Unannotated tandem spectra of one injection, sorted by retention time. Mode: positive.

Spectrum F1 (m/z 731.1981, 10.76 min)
191.136 / 1 | 347.218 / 1 | 380.263 / 1 | 405.266 / 1 | 417.282 / 1 | 438.311 / 1 | 446.304 / 1 | 463.309 / 1 | 482.336 / 1 | 504.352 / 1 | 505.358 / 1 | 533.369 / 1 | 667.488 / 1 | 682.160 / 1 | 682.498 / 1 | 682.830 / 1 | 695.501 / 1 | 731.199 / 100

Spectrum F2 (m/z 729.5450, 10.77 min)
117.096 / 31 | 186.131 / 25 | 233.188 / 24 | 313.208 / 29 | 409.287 / 25 | 417.285 / 25 | 438.306 / 26 | 463.306 / 24 | 467.330 / 41 | 475.330 / 55 | 504.352 / 45 | 533.373 / 31 | 621.451 / 24 | 682.160 / 80 | 682.494 / 100 | 682.829 / 62 | 725.852 / 35 | 726.185 / 34

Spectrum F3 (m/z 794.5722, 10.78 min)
157.131 / 3 | 424.304 / 3 | 432.290 / 3 | 461.319 / 4 | 667.491 / 8 | 682.162 / 4 | 682.843 / 4 | 683.177 / 3 | 716.180 / 4 | 716.525 / 4 | 716.848 / 3 | 731.197 / 6 | 745.541 / 6 | 745.871 / 10 | 746.205 / 9 | 746.884 / 4 | 774.903 / 3 | 794.574 / 100

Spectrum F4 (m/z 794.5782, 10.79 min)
115.079 / 2 | 173.106 / 3 | 344.231 / 3 | 391.268 / 2 | 409.292 / 2 | 459.339 / 3 | 667.823 / 3 | 682.172 / 3 | 682.498 / 3 | 716.524 / 3 | 731.207 / 3 | 745.552 / 2 | 745.875 / 9 | 746.557 / 5 | 747.855 / 2 | 750.193 / 3 | 779.580 / 2 | 794.582 / 100

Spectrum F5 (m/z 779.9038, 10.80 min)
395.270 / 6 | 432.298 / 3 | 433.306 / 4 | 667.489 / 4 | 667.823 / 9 | 668.160 / 4 | 668.484 / 3 | 682.499 / 3 | 716.189 / 4 | 716.865 / 4 | 730.860 / 7 | 731.200 / 14 | 731.540 / 15 | 731.870 / 10 | 732.211 / 7 | 760.225 / 3 | 778.223 / 3 | 779.904 / 100

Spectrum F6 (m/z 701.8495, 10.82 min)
87.050 / 2 | 117.095 / 2 | 150.100 / 2 | 157.114 / 2 | 157.132 / 2 | 226.969 / 2 | 344.235 / 2 | 371.262 / 2 | 431.301 / 2 | 431.800 / 2 | 433.312 / 2 | 438.313 / 3 | 447.325 / 3 | 489.346 / 2 | 648.950 / 2 | 682.182 / 3 | 699.519 / 4 | 701.850 / 100

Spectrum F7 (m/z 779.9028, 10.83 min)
186.132 / 2 | 380.268 / 2 | 429.303 / 2 | 439.799 / 2 | 526.373 / 2 | 533.383 / 2 | 540.878 / 2 | 667.485 / 3 | 667.826 / 3 | 668.160 / 3 | 716.187 / 2 | 716.532 / 2 | 716.861 / 2 | 730.860 / 5 | 731.204 / 8 | 731.529 / 7 | 732.211 / 4 | 779.901 / 100

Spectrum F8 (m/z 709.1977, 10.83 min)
117.099 / 37 | 342.236 / 23 | 395.277 / 33 | 402.278 / 26 | 409.286 / 31 | 419.285 / 24 | 424.297 / 26 | 424.796 / 30 | 447.315 / 20 | 467.835 / 20 | 482.339 / 24 | 482.838 / 24 | 505.363 / 20 | 540.391 / 22 | 667.492 / 100 | 667.827 / 75 | 668.157 / 35 | 707.503 / 24

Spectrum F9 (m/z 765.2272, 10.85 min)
179.121 / 2 | 379.266 / 2 | 395.276 / 3 | 447.312 / 3 | 453.319 / 3 | 497.849 / 4 | 533.375 / 2 | 555.886 / 3 | 562.399 / 3 | 667.504 / 2 | 716.195 / 12 | 716.524 / 15 | 716.859 / 16 | 716.965 / 3 | 717.193 / 6 | 717.536 / 6 | 730.023 / 3 | 765.227 / 100

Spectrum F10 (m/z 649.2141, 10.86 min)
157.129 / 10 | 158.970 / 6 | 383.257 / 7 | 439.304 / 8 | 441.313 / 6 | 454.326 / 6 | 455.811 / 6 | 505.359 / 9 | 517.029 / 6 | 528.876 / 6 | 539.850 / 6 | 548.392 / 6 | 601.910 / 7 | 622.460 / 6 | 632.780 / 6 | 641.974 / 8 | 647.471 / 11 | 649.215 / 100

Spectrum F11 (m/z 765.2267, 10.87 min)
342.739 / 2 | 405.265 / 2 | 409.297 / 2 | 419.280 / 2 | 424.290 / 2 | 425.788 / 2 | 504.351 / 2 | 555.386 / 3 | 563.415 / 2 | 667.474 / 2 | 701.851 / 2 | 702.523 / 2 | 716.188 / 7 | 716.526 / 8 | 716.862 / 10 | 717.198 / 4 | 717.530 / 2 | 765.226 / 100

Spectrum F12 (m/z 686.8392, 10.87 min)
157.131 / 2 | 186.132 / 3 | 331.231 / 2 | 350.236 / 2 | 438.314 / 3 | 447.320 / 2 | 467.336 / 3 | 505.362 / 3 | 525.877 / 2 | 563.409 / 5 | 667.487 / 12 | 667.828 / 13 | 668.160 / 9 | 670.989 / 2 | 671.727 / 3 | 683.161 / 4 | 683.834 / 2 | 686.839 / 100

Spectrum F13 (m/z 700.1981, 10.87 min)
175.143 / 47 | 299.197 / 54 | 373.259 / 55 | 375.257 / 46 | 389.270 / 54 | 402.279 / 73 | 409.293 / 45 | 431.304 / 83 | 438.310 / 64 | 460.325 / 52 | 489.346 / 45 | 518.370 / 61 | 547.391 / 60 | 547.892 / 46 | 563.404 / 46 | 696.745 / 100 | 696.999 / 90 | 697.253 / 81

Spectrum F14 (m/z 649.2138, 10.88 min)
117.096 / 19 | 257.156 / 8 | 343.238 / 7 | 377.262 / 8 | 415.298 / 8 | 438.312 / 11 | 439.300 / 9 | 447.318 / 9 | 467.345 / 9 | 477.329 / 8 | 504.346 / 9 | 527.857 / 7 | 563.389 / 8 | 581.384 / 10 | 589.387 / 8 | 634.456 / 8 | 647.474 / 7 | 649.215 / 100

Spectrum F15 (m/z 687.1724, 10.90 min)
175.140 / 2 | 313.212 / 2 | 380.263 / 2 | 409.288 / 2 | 438.310 / 4 | 447.311 / 2 | 467.331 / 3 | 496.350 / 2 | 505.359 / 2 | 563.407 / 2 | 621.451 / 3 | 667.492 / 3 | 667.823 / 3 | 668.150 / 2 | 670.974 / 1 | 679.499 / 2 | 685.491 / 4 | 687.172 / 100

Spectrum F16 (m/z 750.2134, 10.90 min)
115.081 / 2 | 117.097 / 3 | 337.221 / 2 | 343.242 / 3 | 409.790 / 2 | 424.296 / 2 | 438.314 / 2 | 446.312 / 3 | 475.831 / 2 | 533.875 / 3 | 562.899 / 3 | 701.511 / 11 | 701.847 / 20 | 702.186 / 14 | 702.515 / 6 | 702.842 / 4 | 731.532 / 3 | 750.215 / 100

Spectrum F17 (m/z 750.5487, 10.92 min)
117.096 / 1 | 233.187 / 2 | 417.285 / 2 | 424.297 / 1 | 446.314 / 1 | 475.331 / 2 | 496.371 / 1 | 505.355 / 2 | 679.506 / 2 | 687.176 / 2 | 701.516 / 8 | 701.850 / 6 | 702.182 / 8 | 702.516 / 3 | 702.847 / 2 | 703.185 / 1 | 748.539 / 1 | 750.550 / 100

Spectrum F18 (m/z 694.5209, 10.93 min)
117.099 / 64 | 157.108 / 51 | 375.260 / 55 | 380.266 / 66 | 402.279 / 100 | 409.287 / 52 | 409.790 / 56 | 429.304 / 56 | 431.303 / 78 | 433.300 / 48 | 434.306 / 47 | 438.312 / 95 | 460.325 / 82 | 460.822 / 50 | 467.330 / 48 | 467.832 / 68 | 489.343 / 72 | 692.500 / 57

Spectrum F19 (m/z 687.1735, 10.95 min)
117.096 / 1 | 380.263 / 1 | 389.275 / 1 | 409.287 / 1 | 409.791 / 1 | 438.312 / 1 | 438.811 / 1 | 447.316 / 2 | 467.333 / 2 | 467.837 / 1 | 496.353 / 1 | 505.362 / 2 | 525.374 / 1 | 563.408 / 1 | 621.451 / 1 | 679.499 / 2 | 685.484 / 3 | 687.173 / 100

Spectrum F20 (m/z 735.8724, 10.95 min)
108.093 / 5 | 157.132 / 4 | 366.244 / 3 | 424.306 / 3 | 453.318 / 4 | 511.363 / 3 | 679.489 / 3 | 685.747 / 4 | 686.833 / 17 | 687.170 / 18 | 687.504 / 16 | 687.835 / 6 | 688.180 / 3 | 716.185 / 8 | 716.526 / 8 | 716.844 / 4 | 719.529 / 3 | 735.872 / 100

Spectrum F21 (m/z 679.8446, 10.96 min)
175.140 / 46 | 313.216 / 33 | 351.743 / 41 | 371.256 / 38 | 380.265 / 55 | 389.274 / 62 | 409.287 / 100 | 409.791 / 60 | 429.305 / 33 | 438.311 / 72 | 447.317 / 76 | 467.334 / 90 | 467.830 / 47 | 496.353 / 84 | 496.853 / 46 | 525.380 / 46 | 525.875 / 37 | 554.401 / 35

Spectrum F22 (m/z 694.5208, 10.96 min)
117.097 / 34 | 197.124 / 33 | 351.245 / 38 | 373.256 / 34 | 375.261 / 73 | 380.265 / 49 | 402.279 / 55 | 402.781 / 46 | 431.798 / 52 | 433.302 / 34 | 438.310 / 100 | 447.315 / 49 | 460.323 / 41 | 467.337 / 49 | 467.832 / 46 | 496.348 / 38 | 505.358 / 37 | 692.493 / 58

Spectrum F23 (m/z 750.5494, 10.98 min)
351.240 / 1 | 388.256 / 1 | 389.272 / 1 | 405.269 / 1 | 409.286 / 1 | 419.280 / 1 | 438.311 / 2 | 475.327 / 2 | 504.352 / 1 | 535.368 / 1 | 591.421 / 1 | 687.172 / 1 | 701.513 / 3 | 701.848 / 4 | 702.182 / 4 | 702.519 / 2 | 702.842 / 1 | 750.550 / 100

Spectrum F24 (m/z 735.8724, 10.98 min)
215.151 / 1 | 303.186 / 2 | 409.285 / 2 | 409.782 / 2 | 420.284 / 2 | 438.311 / 1 | 447.320 / 2 | 453.311 / 2 | 679.486 / 1 | 686.833 / 8 | 687.170 / 9 | 687.505 / 13 | 687.845 / 3 | 688.170 / 3 | 709.492 / 2 | 716.201 / 2 | 733.516 / 2 | 735.873 / 100

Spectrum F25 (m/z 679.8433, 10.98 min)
117.096 / 39 | 186.133 / 37 | 351.246 / 51 | 371.264 / 41 | 380.266 / 81 | 380.764 / 39 | 389.274 / 100 | 409.289 / 94 | 409.790 / 41 | 438.311 / 74 | 438.815 / 37 | 447.316 / 61 | 467.333 / 96 | 467.833 / 43 | 496.356 / 83 | 505.365 / 52 | 525.377 / 72 | 554.399 / 49

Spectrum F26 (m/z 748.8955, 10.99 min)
197.123 / 27 | 351.235 / 23 | 388.267 / 21 | 389.274 / 30 | 447.318 / 25 | 467.330 / 32 | 475.322 / 31 | 482.336 / 25 | 496.358 / 23 | 504.353 / 23 | 505.366 / 22 | 562.902 / 21 | 563.414 / 22 | 695.501 / 21 | 701.512 / 100 | 701.848 / 77 | 702.174 / 75 | 702.511 / 34

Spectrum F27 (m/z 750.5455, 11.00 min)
157.133 / 1 | 359.241 / 1 | 388.764 / 1 | 389.269 / 1 | 438.307 / 1 | 446.306 / 1 | 475.328 / 1 | 504.356 / 1 | 563.401 / 1 | 621.439 / 1 | 665.474 / 1 | 679.490 / 1 | 687.168 / 1 | 701.512 / 2 | 701.851 / 2 | 702.177 / 3 | 702.509 / 2 | 750.545 / 100

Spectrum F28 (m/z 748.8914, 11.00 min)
117.096 / 25 | 366.242 / 24 | 371.260 / 22 | 389.264 / 27 | 405.268 / 30 | 417.782 / 34 | 437.295 / 26 | 438.305 / 27 | 446.306 / 40 | 446.810 / 32 | 447.313 / 24 | 504.352 / 36 | 569.907 / 25 | 701.507 / 100 | 701.845 / 78 | 702.176 / 64 | 702.514 / 46 | 745.546 / 22

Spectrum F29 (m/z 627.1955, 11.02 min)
137.074 / 24 | 172.112 / 24 | 344.217 / 27 | 360.219 / 25 | 380.266 / 36 | 418.274 / 22 | 423.164 / 22 | 437.303 / 26 | 438.809 / 24 | 454.789 / 23 | 497.844 / 25 | 535.877 / 26 | 547.281 / 28 | 621.432 / 33 | 624.135 / 27 | 625.410 / 38 | 625.515 / 24 | 627.197 / 100

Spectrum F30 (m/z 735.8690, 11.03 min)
366.246 / 1 | 424.297 / 1 | 447.313 / 2 | 453.313 / 1 | 467.329 / 1 | 482.335 / 2 | 511.356 / 1 | 593.420 / 1 | 621.446 / 1 | 686.831 / 5 | 687.165 / 7 | 687.502 / 6 | 687.837 / 3 | 688.172 / 1 | 733.020 / 2 | 733.281 / 1 | 733.522 / 1 | 735.870 / 100

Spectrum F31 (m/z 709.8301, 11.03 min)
117.098 / 4 | 674.992 / 4 | 686.833 / 100 | 687.067 / 4 | 687.169 / 92 | 687.503 / 61 | 687.834 / 26 | 688.168 / 20 | 688.505 / 4 | 706.175 / 13 | 706.517 / 11 | 707.183 / 5 | 707.507 / 4 | 707.749 / 9

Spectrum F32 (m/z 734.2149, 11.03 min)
175.142 / 9 | 366.250 / 10 | 419.279 / 11 | 447.313 / 8 | 453.313 / 10 | 467.332 / 13 | 467.831 / 11 | 487.345 / 9 | 511.367 / 13 | 511.864 / 9 | 540.379 / 9 | 621.446 / 13 | 686.834 / 100 | 687.166 / 74 | 687.505 / 61 | 687.839 / 28 | 688.171 / 16 | 709.503 / 13

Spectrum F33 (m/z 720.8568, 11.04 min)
157.110 / 5 | 375.258 / 3 | 402.777 / 4 | 409.279 / 4 | 431.301 / 5 | 433.288 / 3 | 460.818 / 4 | 467.330 / 4 | 489.347 / 3 | 496.354 / 4 | 547.389 / 5 | 685.741 / 4 | 685.977 / 3 | 701.511 / 5 | 701.842 / 11 | 717.188 / 4 | 719.011 / 5 | 720.855 / 100

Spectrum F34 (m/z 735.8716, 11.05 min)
366.244 / 1 | 380.264 / 1 | 389.270 / 1 | 395.272 / 1 | 409.290 / 1 | 419.280 / 1 | 424.293 / 1 | 438.307 / 2 | 453.312 / 1 | 467.329 / 1 | 482.335 / 2 | 489.343 / 1 | 686.834 / 3 | 687.174 / 5 | 687.506 / 5 | 687.837 / 3 | 733.279 / 1 | 735.872 / 100

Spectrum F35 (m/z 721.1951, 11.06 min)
117.097 / 4 | 157.128 / 3 | 186.132 / 2 | 364.243 / 2 | 371.255 / 3 | 380.270 / 2 | 402.283 / 4 | 409.276 / 3 | 431.303 / 4 | 438.308 / 5 | 447.312 / 2 | 460.325 / 2 | 467.334 / 2 | 547.394 / 2 | 667.481 / 2 | 701.518 / 3 | 701.849 / 5 | 721.194 / 100

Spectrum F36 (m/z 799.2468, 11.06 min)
99.086 / 4 | 103.112 / 4 | 175.140 / 4 | 294.954 / 4 | 432.801 / 4 | 467.339 / 4 | 686.834 / 9 | 687.166 / 8 | 687.506 / 7 | 688.177 / 5 | 735.536 / 5 | 735.891 / 4 | 750.209 / 11 | 750.544 / 11 | 750.882 / 7 | 751.219 / 4 | 751.543 / 4 | 799.246 / 100

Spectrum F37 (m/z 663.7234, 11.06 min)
89.062 / 8 | 144.095 / 9 | 158.975 / 12 | 177.122 / 10 | 226.966 / 9 | 313.210 / 8 | 344.240 / 8 | 352.743 / 8 | 397.301 / 8 | 410.272 / 9 | 424.306 / 10 | 461.305 / 8 | 482.345 / 7 | 563.384 / 7 | 577.403 / 7 | 642.465 / 8 | 660.249 / 9 | 663.723 / 100

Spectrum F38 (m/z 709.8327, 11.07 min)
157.130 / 6 | 686.141 / 7 | 686.833 / 100 | 686.964 / 7 | 687.168 / 82 | 687.508 / 59 | 687.838 / 35 | 688.166 / 18 | 688.494 / 8 | 706.181 / 33 | 706.519 / 41 | 706.853 / 40 | 707.187 / 19 | 707.512 / 6 | 707.741 / 9 | 707.851 / 8 | 708.006 / 8 | 708.196 / 8

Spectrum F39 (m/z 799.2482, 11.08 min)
87.047 / 4 | 158.969 / 4 | 554.412 / 4 | 606.427 / 6 | 651.448 / 4 | 686.837 / 7 | 687.176 / 9 | 687.505 / 4 | 735.536 / 4 | 735.876 / 5 | 750.200 / 4 | 750.538 / 10 | 750.882 / 9 | 751.212 / 6 | 751.257 / 5 | 751.544 / 4 | 755.530 / 5 | 799.247 / 100

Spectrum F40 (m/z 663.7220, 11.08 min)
135.126 / 7 | 158.972 / 15 | 367.238 / 7 | 402.736 / 7 | 409.796 / 7 | 421.951 / 7 | 438.302 / 7 | 454.303 / 10 | 467.328 / 8 | 467.813 / 7 | 480.009 / 8 | 562.393 / 7 | 567.913 / 7 | 572.399 / 7 | 584.919 / 7 | 591.918 / 7 | 600.099 / 7 | 663.727 / 100

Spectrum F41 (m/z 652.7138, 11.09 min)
117.101 / 8 | 247.027 / 8 | 374.240 / 8 | 431.297 / 7 | 439.308 / 8 | 468.816 / 8 | 473.333 / 8 | 504.353 / 7 | 540.374 / 9 | 540.897 / 7 | 607.549 / 7 | 609.471 / 6 | 616.949 / 7 | 628.431 / 9 | 635.946 / 9 | 637.973 / 7 | 649.454 / 13 | 652.715 / 100

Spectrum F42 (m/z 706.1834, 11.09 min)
380.261 / 5 | 400.282 / 3 | 408.775 / 4 | 409.286 / 3 | 525.882 / 4 | 674.725 / 4 | 685.971 / 4 | 686.511 / 4 | 686.835 / 35 | 687.167 / 36 | 687.506 / 10 | 687.840 / 4 | 688.176 / 3 | 702.184 / 4 | 702.502 / 11 | 702.850 / 6 | 703.012 / 4 | 706.182 / 100

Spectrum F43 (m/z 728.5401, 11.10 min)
117.099 / 36 | 233.190 / 30 | 389.271 / 33 | 395.269 / 37 | 395.780 / 34 | 409.298 / 40 | 419.284 / 50 | 438.309 / 30 | 453.315 / 34 | 482.836 / 55 | 496.357 / 32 | 511.867 / 33 | 686.834 / 72 | 687.165 / 100 | 687.507 / 93 | 706.179 / 83 | 706.519 / 68 | 706.855 / 50

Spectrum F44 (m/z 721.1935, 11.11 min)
117.096 / 1 | 175.137 / 1 | 313.211 / 1 | 389.272 / 1 | 402.281 / 1 | 431.298 / 2 | 433.297 / 2 | 438.306 / 1 | 447.313 / 2 | 460.320 / 1 | 489.846 / 1 | 496.351 / 2 | 549.387 / 2 | 621.444 / 1 | 663.472 / 1 | 679.496 / 1 | 701.513 / 1 | 721.194 / 100

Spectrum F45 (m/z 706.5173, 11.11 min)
175.140 / 3 | 186.132 / 3 | 331.225 / 3 | 380.262 / 3 | 389.267 / 5 | 438.306 / 4 | 447.315 / 5 | 496.354 / 3 | 497.357 / 3 | 554.404 / 4 | 679.496 / 5 | 686.834 / 23 | 687.165 / 15 | 687.501 / 14 | 687.830 / 6 | 688.215 / 3 | 702.677 / 3 | 706.516 / 100

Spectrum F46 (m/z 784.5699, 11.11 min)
117.096 / 2 | 208.149 / 2 | 221.013 / 2 | 395.267 / 2 | 439.789 / 2 | 446.299 / 2 | 467.331 / 2 | 518.373 / 2 | 525.369 / 2 | 555.378 / 2 | 563.390 / 2 | 721.185 / 2 | 735.534 / 4 | 735.865 / 6 | 736.203 / 4 | 736.546 / 5 | 767.565 / 2 | 784.569 / 100

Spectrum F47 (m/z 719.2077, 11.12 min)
157.126 / 56 | 373.256 / 62 | 375.252 / 57 | 380.260 / 64 | 402.277 / 60 | 409.287 / 94 | 431.296 / 99 | 431.798 / 78 | 438.310 / 67 | 447.316 / 60 | 460.329 / 90 | 467.332 / 99 | 489.342 / 100 | 547.384 / 64 | 563.407 / 76 | 607.428 / 56 | 716.183 / 58 | 716.518 / 54

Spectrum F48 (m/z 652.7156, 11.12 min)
90.980 / 11 | 177.021 / 8 | 197.128 / 11 | 305.170 / 10 | 315.201 / 9 | 381.760 / 8 | 396.865 / 8 | 425.281 / 8 | 447.314 / 8 | 453.309 / 10 | 459.291 / 7 | 467.337 / 9 | 566.085 / 7 | 599.928 / 8 | 616.696 / 7 | 628.444 / 10 | 649.194 / 12 | 652.715 / 100

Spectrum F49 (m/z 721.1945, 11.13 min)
322.219 / 1 | 351.240 / 1 | 371.258 / 1 | 375.254 / 1 | 402.279 / 2 | 409.284 / 1 | 431.299 / 2 | 447.315 / 1 | 460.321 / 1 | 467.331 / 2 | 489.341 / 1 | 491.343 / 1 | 505.360 / 1 | 547.392 / 1 | 621.449 / 1 | 665.479 / 1 | 679.491 / 1 | 721.194 / 100

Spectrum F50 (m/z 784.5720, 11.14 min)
101.097 / 2 | 331.229 / 2 | 389.276 / 2 | 424.290 / 2 | 438.316 / 2 | 467.318 / 2 | 468.311 / 3 | 687.156 / 2 | 706.172 / 2 | 721.188 / 2 | 735.533 / 6 | 735.869 / 11 | 736.202 / 5 | 736.529 / 5 | 736.871 / 3 | 737.214 / 2 | 739.548 / 2 | 784.570 / 100

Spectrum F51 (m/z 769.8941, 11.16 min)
115.085 / 2 | 359.247 / 3 | 424.291 / 2 | 438.311 / 2 | 477.331 / 2 | 533.383 / 2 | 554.894 / 3 | 562.393 / 3 | 706.512 / 3 | 706.846 / 3 | 720.862 / 5 | 721.195 / 17 | 721.532 / 12 | 721.859 / 7 | 722.203 / 3 | 722.533 / 2 | 733.523 / 2 | 769.896 / 100

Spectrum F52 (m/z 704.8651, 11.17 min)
186.130 / 66 | 351.242 / 61 | 380.767 / 53 | 389.267 / 62 | 409.287 / 67 | 438.308 / 100 | 447.315 / 72 | 467.328 / 59 | 467.834 / 59 | 496.353 / 91 | 496.855 / 63 | 525.378 / 78 | 554.393 / 55 | 563.402 / 86 | 621.455 / 63 | 679.494 / 53 | 701.841 / 62 | 702.514 / 75

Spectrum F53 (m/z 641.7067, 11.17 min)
90.068 / 6 | 135.006 / 10 | 139.109 / 7 | 273.704 / 7 | 314.204 / 11 | 373.249 / 9 | 389.305 / 7 | 406.968 / 6 | 424.294 / 7 | 425.946 / 7 | 467.126 / 7 | 468.310 / 7 | 476.826 / 6 | 483.342 / 7 | 489.346 / 7 | 599.719 / 6 | 635.430 / 6 | 641.711 / 100

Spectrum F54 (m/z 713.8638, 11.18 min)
322.221 / 45 | 373.256 / 32 | 402.277 / 29 | 409.287 / 65 | 409.786 / 26 | 447.311 / 33 | 460.326 / 37 | 460.823 / 57 | 467.332 / 42 | 489.337 / 32 | 491.348 / 32 | 525.375 / 38 | 547.397 / 30 | 554.392 / 25 | 687.499 / 28 | 711.258 / 38 | 711.508 / 100 | 711.755 / 49

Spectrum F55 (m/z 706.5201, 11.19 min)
331.223 / 1 | 380.266 / 2 | 389.269 / 2 | 409.286 / 2 | 409.788 / 1 | 438.310 / 2 | 438.810 / 1 | 447.312 / 1 | 467.335 / 2 | 496.355 / 1 | 505.363 / 1 | 525.380 / 1 | 525.880 / 1 | 554.397 / 1 | 563.403 / 1 | 621.449 / 1 | 679.496 / 2 | 706.520 / 100

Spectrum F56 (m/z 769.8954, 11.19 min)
431.307 / 2 | 496.351 / 2 | 525.376 / 2 | 533.372 / 2 | 540.881 / 2 | 591.412 / 3 | 620.938 / 2 | 706.178 / 2 | 706.509 / 2 | 720.857 / 7 | 721.195 / 9 | 721.530 / 11 | 721.868 / 6 | 722.195 / 3 | 722.874 / 2 | 750.543 / 2 | 751.217 / 2 | 769.897 / 100

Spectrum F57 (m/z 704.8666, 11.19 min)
175.142 / 38 | 351.241 / 48 | 380.264 / 74 | 389.270 / 63 | 409.285 / 62 | 409.790 / 45 | 438.312 / 88 | 438.815 / 48 | 447.317 / 80 | 467.329 / 75 | 467.829 / 43 | 496.355 / 100 | 496.854 / 43 | 505.358 / 72 | 554.399 / 51 | 563.400 / 48 | 621.448 / 45 | 679.498 / 52

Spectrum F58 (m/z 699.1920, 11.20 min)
117.097 / 45 | 186.131 / 32 | 233.184 / 46 | 342.236 / 43 | 380.267 / 49 | 389.271 / 66 | 409.283 / 63 | 409.792 / 31 | 438.308 / 99 | 438.814 / 40 | 447.314 / 88 | 467.332 / 100 | 467.835 / 52 | 496.353 / 60 | 505.357 / 44 | 525.381 / 34 | 525.883 / 40 | 554.401 / 38

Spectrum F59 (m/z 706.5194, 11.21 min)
175.142 / 1 | 313.211 / 1 | 380.263 / 1 | 389.270 / 1 | 409.287 / 2 | 438.310 / 2 | 447.315 / 2 | 467.331 / 1 | 496.355 / 1 | 496.855 / 1 | 505.363 / 1 | 554.399 / 1 | 563.405 / 1 | 583.423 / 1 | 612.438 / 1 | 621.452 / 1 | 679.493 / 1 | 706.520 / 100

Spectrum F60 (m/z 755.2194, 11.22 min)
215.159 / 3 | 230.159 / 3 | 366.244 / 4 | 373.245 / 3 | 395.775 / 3 | 424.289 / 3 | 438.817 / 5 | 482.328 / 4 | 706.185 / 17 | 706.520 / 22 | 706.852 / 17 | 707.186 / 12 | 707.523 / 16 | 720.853 / 3 | 735.538 / 4 | 736.214 / 3 | 752.207 / 3 | 755.220 / 100

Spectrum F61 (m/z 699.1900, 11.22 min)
117.097 / 76 | 175.141 / 43 | 186.133 / 56 | 351.244 / 46 | 380.264 / 86 | 389.271 / 45 | 409.287 / 90 | 409.787 / 53 | 438.309 / 95 | 438.807 / 54 | 447.314 / 100 | 467.331 / 80 | 467.832 / 87 | 496.352 / 70 | 496.858 / 51 | 505.363 / 42 | 525.375 / 71 | 679.494 / 41

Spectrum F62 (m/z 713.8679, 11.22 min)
117.097 / 46 | 351.743 / 38 | 389.268 / 53 | 409.285 / 50 | 433.297 / 45 | 447.318 / 59 | 460.322 / 55 | 489.847 / 60 | 496.348 / 61 | 496.855 / 100 | 518.369 / 58 | 547.392 / 60 | 711.265 / 53 | 711.505 / 98 | 711.757 / 51 | 711.841 / 67 | 712.008 / 43 | 712.180 / 40

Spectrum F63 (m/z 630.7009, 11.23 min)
158.973 / 37 | 179.125 / 15 | 186.126 / 16 | 196.118 / 15 | 221.014 / 17 | 342.229 / 14 | 388.262 / 16 | 391.257 / 16 | 424.292 / 27 | 427.188 / 16 | 430.112 / 16 | 482.346 / 14 | 504.348 / 20 | 518.361 / 14 | 519.377 / 17 | 545.396 / 16 | 625.507 / 14 | 630.707 / 100

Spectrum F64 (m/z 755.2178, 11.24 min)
172.119 / 2 | 371.267 / 2 | 380.261 / 2 | 409.290 / 2 | 424.291 / 2 | 482.336 / 2 | 496.844 / 3 | 569.405 / 2 | 706.186 / 12 | 706.518 / 23 | 706.849 / 21 | 707.183 / 6 | 707.522 / 4 | 707.872 / 3 | 709.504 / 3 | 711.258 / 2 | 737.553 / 2 | 755.220 / 100

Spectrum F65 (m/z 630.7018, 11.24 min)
90.978 / 30 | 148.917 / 13 | 189.025 / 13 | 221.014 / 25 | 294.954 / 15 | 323.229 / 15 | 409.288 / 13 | 411.928 / 16 | 425.276 / 18 | 429.300 / 15 | 497.358 / 17 | 548.878 / 13 | 551.387 / 14 | 627.228 / 14 | 627.437 / 15 | 628.428 / 14 | 629.125 / 13 | 630.701 / 100

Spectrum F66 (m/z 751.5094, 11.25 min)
186.134 / 6 | 233.187 / 7 | 342.236 / 5 | 395.777 / 5 | 410.288 / 7 | 467.838 / 10 | 491.345 / 6 | 496.346 / 7 | 525.376 / 5 | 535.367 / 6 | 554.394 / 9 | 705.058 / 6 | 706.183 / 100 | 706.518 / 94 | 706.853 / 57 | 707.181 / 29 | 707.519 / 8 | 737.547 / 8

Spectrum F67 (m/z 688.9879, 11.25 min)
99.106 / 10 | 241.200 / 9 | 367.237 / 9 | 388.270 / 10 | 409.283 / 13 | 425.437 / 10 | 447.307 / 10 | 513.348 / 10 | 562.397 / 12 | 604.773 / 11 | 616.401 / 11 | 652.460 / 15 | 679.480 / 10 | 682.479 / 12 | 685.985 / 11 | 686.838 / 100 | 687.171 / 87 | 688.991 / 58

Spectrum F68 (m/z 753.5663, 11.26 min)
255.165 / 8 | 337.223 / 9 | 366.246 / 8 | 424.799 / 9 | 460.320 / 11 | 496.350 / 8 | 511.355 / 9 | 540.378 / 7 | 705.501 / 7 | 706.183 / 88 | 706.520 / 100 | 706.780 / 7 | 706.851 / 68 | 707.191 / 37 | 707.510 / 9 | 750.227 / 8 | 750.543 / 8 | 751.535 / 7

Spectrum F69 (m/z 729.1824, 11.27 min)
409.285 / 4 | 706.183 / 86 | 706.518 / 100 | 706.633 / 4 | 706.740 / 5 | 706.853 / 52 | 707.188 / 26 | 707.268 / 5 | 707.521 / 15 | 725.537 / 6 | 725.873 / 13 | 726.184 / 7 | 726.533 / 8

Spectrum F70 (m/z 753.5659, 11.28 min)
117.096 / 8 | 366.246 / 9 | 380.259 / 9 | 402.270 / 13 | 419.286 / 8 | 424.295 / 10 | 431.299 / 13 | 438.313 / 11 | 447.313 / 11 | 477.332 / 9 | 525.873 / 8 | 679.497 / 10 | 706.185 / 78 | 706.519 / 100 | 706.851 / 71 | 707.184 / 33 | 707.525 / 20 | 750.215 / 9

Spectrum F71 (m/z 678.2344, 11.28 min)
319.178 / 17 | 351.262 / 12 | 377.218 / 15 | 396.264 / 14 | 439.289 / 14 | 447.323 / 16 | 468.838 / 12 | 502.560 / 12 | 548.373 / 15 | 570.898 / 13 | 578.404 / 12 | 606.439 / 17 | 644.955 / 13 | 663.462 / 14 | 675.516 / 15 | 675.743 / 12 | 676.480 / 13 | 678.230 / 100

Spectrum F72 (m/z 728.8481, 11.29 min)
255.072 / 5 | 678.480 / 6 | 687.512 / 6 | 706.184 / 99 | 706.271 / 5 | 706.308 / 5 | 706.518 / 100 | 706.665 / 5 | 706.850 / 88 | 707.187 / 25 | 707.338 / 6 | 707.519 / 8 | 707.859 / 6 | 725.535 / 16 | 725.865 / 20 | 726.022 / 6 | 726.205 / 11 | 726.536 / 11

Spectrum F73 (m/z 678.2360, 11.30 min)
184.897 / 8 | 215.189 / 9 | 367.238 / 9 | 380.758 / 8 | 388.275 / 12 | 424.823 / 8 | 427.177 / 13 | 427.314 / 9 | 446.301 / 9 | 449.979 / 10 | 505.371 / 9 | 569.405 / 11 | 641.464 / 8 | 641.717 / 9 | 659.713 / 8 | 674.735 / 16 | 674.978 / 10 | 678.232 / 100

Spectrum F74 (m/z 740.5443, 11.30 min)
157.132 / 4 | 402.288 / 4 | 431.299 / 4 | 438.309 / 5 | 447.315 / 6 | 460.323 / 5 | 467.840 / 4 | 496.863 / 3 | 612.450 / 6 | 665.478 / 4 | 706.697 / 4 | 720.856 / 9 | 721.191 / 8 | 721.530 / 5 | 721.869 / 4 | 725.770 / 4 | 737.268 / 5 | 740.542 / 100

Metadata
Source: Mus musculus
Instrument: maXis
Sample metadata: time: day after treatment: d16; material: feces; treatment stage: Post-treatment; method: C18 reverse phase, positive ESI LC-MS/MS; treatment: drinking water only (control)
